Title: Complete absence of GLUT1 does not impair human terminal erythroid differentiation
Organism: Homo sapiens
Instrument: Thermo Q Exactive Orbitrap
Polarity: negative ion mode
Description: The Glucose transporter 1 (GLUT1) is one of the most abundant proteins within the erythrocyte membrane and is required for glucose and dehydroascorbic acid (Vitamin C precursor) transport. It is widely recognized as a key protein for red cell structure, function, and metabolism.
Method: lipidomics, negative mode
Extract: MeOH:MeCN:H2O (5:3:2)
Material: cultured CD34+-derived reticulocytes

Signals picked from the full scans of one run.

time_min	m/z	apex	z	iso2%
3.09	417.3385	3.1e4	-	-
3.09	787.5703	3.0e4	-	-
3.09	450.2967	2.7e4	-	-
3.09	215.1283	2.5e4	-	-
3.09	131.0701	2.4e4	-	-
3.09	227.1075	1.8e4	-	-
3.10	937.5822	1.3e5	1	-
3.10	387.3268	1.3e5	-	-
3.10	961.6046	1.2e5	-	-
3.10	820.1876	1.0e5	-	-
3.10	777.5763	1.0e5	1	-
3.10	762.5084	5.5e4	1	-
3.10	240.0581	5.1e4	-	-
3.10	907.5367	3.7e4	-	-
3.10	977.5829	3.4e4	-	-
3.10	875.1454	3.1e4	-	-
3.10	210.9493	2.5e4	-	-
3.10	225.1241	2.4e4	-	-
3.10	844.6070	2.1e4	-	-
3.10	154.0498	2.1e4	-	-
3.10	830.5909	2.1e4	-	-
3.10	223.0195	2.0e4	-	-
3.10	225.1492	2.0e4	-	-
3.10	271.1915	2.0e4	-	-
3.10	168.0656	1.9e4	-	-
3.10	214.1443	1.7e4	-	-
3.11	537.4887	4.5e4	-	-
3.11	784.5478	3.2e4	-	-
3.11	298.2468	2.2e4	-	-
3.11	1159.1683	2.1e4	-	-
3.11	157.0495	1.7e4	-	-
3.12	985.6048	1.0e5	1	-
3.12	757.5508	5.5e4	-	-
3.12	882.5287	5.5e4	-	-
3.12	942.6058	3.2e4	-	-
3.12	1010.5846	3.0e4	-	-
3.12	489.2496	2.8e4	-	-
3.12	742.5397	2.6e4	-	-
3.12	197.1176	2.2e4	-	-
3.12	191.8574	1.8e4	-	-
